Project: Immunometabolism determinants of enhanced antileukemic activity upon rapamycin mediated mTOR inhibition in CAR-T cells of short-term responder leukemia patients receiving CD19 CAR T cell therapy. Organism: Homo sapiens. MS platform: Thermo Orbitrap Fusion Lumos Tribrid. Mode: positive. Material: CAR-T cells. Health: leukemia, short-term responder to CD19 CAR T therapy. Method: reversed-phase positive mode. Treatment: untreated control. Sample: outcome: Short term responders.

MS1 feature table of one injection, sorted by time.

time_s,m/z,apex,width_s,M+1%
1009,385.1620,6.1e5,13,-
1009,428.2336,5.9e5,4,-
1009,181.0861,4.8e5,9,-
1010,525.3039,9.9e5,43,-
1010,742.1956,5.8e5,9,-
1010,249.1485,5.5e5,10,-
1010,513.2307,5.5e5,7,-
1010,225.1488,5.3e5,5,-
1010,329.1362,5.1e5,8,-
1011,153.0739,1.2e6,11,-
1011,166.0863,7.6e5,12,-
1011,782.1874,7.5e5,9,-
1011,417.3706,7.5e5,7,-
1011,783.1861,7.4e5,6,-
1011,503.1075,7.1e5,12,-
1011,104.1070,7.1e5,6,-
1011,768.5534,5.9e5,16,-
1011,321.1681,5.8e5,3,-
1011,248.0588,5.7e5,5,-
1011,343.1151,5.1e5,11,-
1011,237.1851,4.9e5,8,-
1011,287.0893,4.5e5,3,-
1011,510.2911,4.4e5,5,-
1011,289.1650,4.0e5,7,-
1011,786.5999,1.8e6,35,-
1011,756.5531,7.1e5,13,63
1011,797.1613,6.0e5,8,-
1011,255.1956,5.4e5,9,-
1011,412.4148,5.0e5,7,-
1011,320.1706,4.6e5,13,-
1011,352.2329,4.4e5,8,-
1012,395.3884,1.8e6,8,29
1012,781.1869,9.3e5,12,-
1012,741.1952,8.4e5,9,-
1012,537.2670,5.4e5,6,-
1012,306.8949,9.2e5,7,-
1012,238.9075,9.0e5,7,-
1012,327.2162,4.3e5,8,-
1013,799.1606,4.9e5,5,-
1013,423.2521,4.2e5,5,-
1013,191.1067,4.0e5,17,-
1014,180.1020,1.3e6,11,-
1014,188.9786,1.0e6,11,-
1014,466.2646,5.2e5,8,-
1014,120.0255,4.3e5,9,-
1014,506.2961,3.7e5,8,-
1014,145.9544,8.3e5,9,-
1014,161.9696,6.6e5,7,-
1014,151.0754,4.7e5,18,-
1015,142.9912,1.4e6,10,-
1015,359.8769,7.7e5,7,-
1015,125.9722,6.8e5,9,-
1015,361.8727,6.5e5,5,-
1015,284.9109,5.7e5,9,-
1015,101.0102,5.0e5,11,-
1015,680.4504,3.8e5,6,-
1015,290.1966,3.7e5,3,-
1015,702.2134,3.7e5,3,-
1015,125.0379,3.3e5,6,-
1015,332.9162,1.4e6,7,-
1015,257.9394,1.1e6,4,-
1015,110.0087,6.0e5,8,-
1015,386.8379,5.9e5,5,-
1015,309.9005,5.4e5,6,-
1015,144.9886,2.7e5,4,-
1016,100.0139,1.8e6,10,-
1016,156.9906,1.6e6,14,-
1016,100.0111,1.3e6,11,-
1016,334.9118,1.1e6,7,-
1016,108.5175,1.0e6,9,-
1016,174.9568,6.0e5,9,-
1016,142.9836,5.7e5,8,-
1016,116.9718,5.7e5,9,-
1016,311.8960,4.7e5,4,-
1016,295.8817,4.7e5,7,-
1016,138.0274,3.8e5,4,-
1016,441.1901,2.9e5,4,-
1017,143.9809,1.4e6,9,-
1017,165.9909,1.3e6,10,-
1017,112.5196,1.2e6,9,-
1017,114.0165,6.9e5,8,-
1017,239.9668,5.2e5,4,-
1017,111.5189,1.1e6,11,-
1017,185.9834,7.8e5,9,-
1017,131.5335,7.8e5,12,-
1017,744.5524,3.7e5,5,-
1017,155.0703,3.6e5,5,-
1017,140.9856,3.6e5,10,-
1018,101.0116,7.3e5,3,-
1018,291.9278,5.3e5,6,-
1018,314.9437,4.8e5,6,-
1018,215.1277,4.4e5,6,-
1018,341.9042,4.0e5,6,-
1018,462.2699,3.5e5,5,-
1018,326.1661,3.2e5,17,-
1018,101.5087,1.7e6,10,-
1018,139.0179,1.3e6,12,-
1018,275.9123,9.6e5,7,-
1018,209.0129,8.5e5,12,-
1018,117.9595,8.1e5,13,-
1018,158.9861,6.6e5,10,-
1018,300.8781,6.3e5,7,-
1018,154.0049,4.8e5,7,-
1018,220.9347,4.6e5,8,-
1018,289.8896,4.5e5,10,-
1018,167.9863,3.7e5,11,-
1018,104.1070,3.5e5,3,-
1018,525.2668,2.9e5,16,-
1018,383.2426,2.8e5,7,-
1018,388.2021,2.7e5,10,-
1019,255.9442,9.9e5,6,-
1019,354.9320,5.1e5,22,-
1019,112.9783,4.1e5,8,-
1019,403.8750,3.1e5,3,-
1019,784.5783,1.2e6,31,-
1019,271.9166,5.0e5,11,-
1019,243.1227,3.9e5,17,-
1019,421.8476,3.7e5,6,-
1019,467.2252,3.6e5,16,-
1019,390.2487,3.5e5,8,-
1019,787.6683,3.5e5,14,-
1019,302.8734,3.3e5,4,-
1019,209.1535,3.3e5,15,-
1019,575.3038,3.0e5,15,-
1020,143.9968,8.1e5,7,-
1020,111.0391,7.7e5,11,-
1020,410.7620,6.1e5,10,-
1020,312.3264,4.1e5,7,-
1020,152.9471,3.1e5,6,-
1020,140.9617,7.3e5,12,-
1020,102.5355,6.3e5,9,-
1020,168.0161,4.7e5,7,-
1020,489.2305,3.1e5,14,-
1020,299.0893,2.9e5,17,-
1020,334.2224,2.7e5,57,-
1021,761.5877,4.6e5,12,-
1021,788.6093,3.6e5,12,-
1021,483.2934,3.1e5,13,-
1021,427.2685,3.0e5,11,-
1021,477.2300,3.0e5,10,-
1022,454.4256,7.9e5,16,38
1022,758.5684,6.7e5,28,57
1022,428.2334,3.5e5,8,-
1022,205.1223,3.2e5,20,-
1022,810.5988,9.6e5,36,-
1022,112.5195,7.1e5,3,-
1022,730.5383,6.0e5,19,-
1022,814.6879,3.6e5,14,-
1022,398.1867,3.1e5,11,-
1022,321.1681,3.1e5,17,-
1022,615.3347,2.8e5,5,-
1023,181.9883,7.8e5,15,-
1023,178.9908,4.3e5,20,-
1023,215.1277,3.4e5,14,-
1023,729.5905,3.2e5,12,-
1023,571.3090,3.0e5,15,-
1023,704.5782,9.1e5,31,26
1023,800.5798,3.4e5,14,-
1023,701.5594,3.0e5,15,-
1024,109.5216,6.0e5,15,-
1024,443.2625,2.8e5,10,-
1024,379.2105,2.7e5,3,-
1024,110.0200,1.3e6,29,-
1024,689.5594,4.0e5,16,-
1025,253.1049,3.0e5,15,-
1026,527.2463,3.4e5,5,-
1026,314.1664,3.4e5,15,-
1026,112.9667,7.2e5,27,-
1026,828.6107,4.4e5,15,-
1026,112.5196,4.2e5,6,-
1026,153.9933,3.5e5,21,-
1027,168.0655,1.5e6,80,-
1027,119.0136,5.0e5,17,-
1027,522.3554,2.9e5,11,-
1028,155.0703,2.9e5,15,-
1033,165.9829,7.4e5,73,-
1033,154.9669,3.2e5,50,-
1035,195.9935,7.9e5,35,-
1038,126.9720,4.0e5,41,-
1041,132.0036,4.5e5,42,-
1046,147.0309,2.9e5,33,-
1049,123.0804,1.7e6,4,-
1049,352.2329,3.9e5,37,-
1049,173.0302,3.2e5,51,-
1051,150.0142,2.9e5,38,-
1053,110.0200,1.3e6,12,-
1054,128.9507,1.7e6,11,-
1055,118.0862,1.2e6,8,-
1056,145.0353,8.0e5,96,-
1058,115.9640,5.0e5,4,-
1058,110.0201,1.5e6,45,-
1058,138.9953,3.9e5,72,-
1059,111.9844,7.2e5,14,-
1060,118.0862,1.2e6,7,-
1061,123.0804,1.3e6,6,-
1061,115.9641,5.2e5,7,-
1065,111.9683,3.3e5,46,-
1065,125.9862,1.0e6,9,-
1067,118.0862,1.3e6,8,-
1068,123.0804,1.2e6,8,-
1069,111.9844,9.2e5,13,-
1069,100.5100,6.2e5,8,-
1069,115.9641,4.4e5,9,-
1071,125.9862,8.6e5,5,-
1073,114.9715,4.5e5,20,-
1073,199.9755,3.6e5,16,-
1073,184.0030,2.9e5,19,-
1074,130.9664,1.5e6,21,-
1075,114.9715,4.6e5,6,-
1075,123.0804,9.3e5,4,-
1075,201.9756,2.9e5,17,-
1077,130.9664,1.4e6,4,-
1077,100.5100,5.6e5,10,-
1078,172.9564,6.7e5,12,-
1078,282.9104,6.7e5,10,16
1080,258.8866,1.6e6,9,13
1080,115.9641,4.0e5,8,-
1080,286.8817,2.9e5,9,-
1080,123.0804,8.3e5,6,-
1080,123.0403,3.9e5,5,-
1080,139.0179,3.7e5,9,-
1080,241.8839,3.6e5,10,-
1080,146.9614,3.0e5,28,-
1083,102.0338,6.3e5,5,-
1083,111.9844,1.1e6,12,-
1083,112.0179,5.8e5,10,-
1083,123.0403,4.9e5,12,-
1085,125.9862,9.2e5,7,-
1086,123.0804,7.3e5,5,-
1086,102.0339,5.8e5,15,-
1086,114.9715,5.1e5,4,-
1088,111.9844,1.0e6,5,-
1089,118.0863,1.2e6,20,-
1089,139.9822,8.1e5,13,-
1090,115.9641,3.8e5,7,-
1091,204.9668,6.4e5,92,-
1091,227.9830,5.8e5,84,7
1091,139.0179,3.8e5,8,-
1091,127.9668,2.7e5,93,-
1092,111.9844,1.1e6,4,-
1093,114.9715,6.3e5,3,-
1093,149.9561,3.8e5,64,-
1095,114.9715,5.9e5,2,-
1095,100.5100,4.5e5,9,-
1095,115.9641,3.9e5,8,-
1095,111.9684,3.5e5,11,-
1097,118.0862,1.1e6,5,-
1097,112.0180,5.1e5,9,-
1097,167.9819,3.5e5,85,-
1098,158.9560,3.9e5,8,-
1099,111.9844,1.1e6,14,-
1099,111.0203,1.0e6,7,-
1103,125.9863,8.9e5,16,-
1103,100.5100,3.9e5,8,-
1103,114.9715,7.3e5,13,-
1103,123.0403,4.3e5,16,-
1104,303.8839,1.6e6,67,-
1105,138.0914,7.7e5,11,-
1105,110.0200,7.1e5,7,-
1106,111.0202,1.0e6,5,-
1107,115.9640,3.7e5,4,-
1107,118.0863,1.3e6,16,-
1110,111.9844,1.0e6,4,-
1110,102.0339,4.3e5,9,-
1110,111.9684,3.4e5,8,-
1110,275.8888,4.1e5,75,-
1110,139.0179,2.8e5,7,-
1111,100.5100,3.9e5,4,-
1112,110.0201,6.6e5,7,-
1112,112.0179,4.1e5,4,-
1113,143.0396,5.5e5,119,-
1114,111.9844,9.8e5,3,-
1114,114.9715,6.5e5,3,-
1114,130.0079,4.6e5,71,-
1114,115.9641,3.6e5,5,-
1116,111.0202,8.3e5,3,-
1116,100.5100,3.6e5,4,-
1117,123.0403,4.2e5,11,-
1117,115.9641,4.2e5,14,-
1118,110.0201,6.5e5,8,-
1118,112.0180,3.9e5,9,-
1118,125.9863,7.9e5,6,-
1118,138.0913,6.6e5,4,-
1119,111.0203,8.2e5,14,-
1119,102.0339,3.6e5,8,-
1121,139.9822,1.7e6,28,-
1121,130.0079,4.6e5,14,-
1121,138.0914,6.2e5,8,-
1122,146.9804,1.6e6,38,-
1124,123.0804,5.3e5,6,-
1126,102.0338,4.1e5,5,-
1127,110.0200,5.0e5,3,-
1130,125.9863,9.1e5,14,-
1130,114.9715,6.1e5,13,-
1131,102.0339,3.0e5,11,-
1132,130.9664,1.8e6,9,-
1132,122.0964,1.7e6,9,-
1132,111.9844,7.9e5,34,-
1132,110.0200,5.2e5,5,-
1132,100.5100,3.6e5,8,-
1132,112.0180,2.9e5,7,-
1133,111.0202,6.5e5,6,-
1136,118.0863,1.4e6,31,-
1136,125.9862,8.4e5,8,-
1136,110.0201,4.5e5,20,-
1136,111.9684,3.2e5,29,-
1137,123.0403,4.1e5,13,-
1137,100.5099,3.8e5,3,-
1138,114.9715,6.4e5,34,-
1138,111.0202,6.3e5,2,-
1142,123.0804,5.2e5,17,-
1142,111.0202,5.8e5,8,-
1143,122.0964,1.5e6,44,-
1143,125.9862,8.2e5,5,-
1143,115.9641,3.7e5,12,-
1143,100.5100,3.1e5,8,-
1147,123.0403,3.4e5,2,-
1149,111.0202,5.9e5,3,-
1149,100.5100,3.0e5,8,-
1151,118.0863,1.4e6,8,-
1151,125.9862,8.4e5,5,-
1151,111.9684,3.1e5,13,-
1151,130.0079,4.1e5,17,-
1155,130.0079,3.8e5,2,-
1156,100.5099,2.7e5,2,-
1157,130.9664,1.6e6,21,-
1157,115.9641,3.2e5,5,-
1157,110.0200,3.1e5,11,-
1158,125.9862,8.8e5,10,-
1163,123.0804,4.7e5,9,-
1165,111.9684,3.2e5,13,-
1166,123.0804,4.6e5,7,-
1166,111.9844,4.5e5,4,-
1166,130.0079,4.0e5,11,-
1167,100.5100,2.8e5,4,-
1167,115.9641,3.5e5,29,-
1170,111.9684,2.8e5,10,-
1171,118.0862,1.4e6,16,-
1172,125.9862,8.4e5,12,-
1172,143.0396,3.5e5,14,-
1179,130.9664,1.5e6,4,-
1180,125.9862,9.0e5,11,-
1181,130.0079,4.1e5,6,-
1181,130.9664,1.5e6,6,-
1182,123.0804,4.8e5,14,-
1183,130.0079,3.9e5,5,-
1191,123.0804,4.8e5,2,-
1196,123.0804,4.6e5,5,-
1197,122.0964,6.6e5,4,-
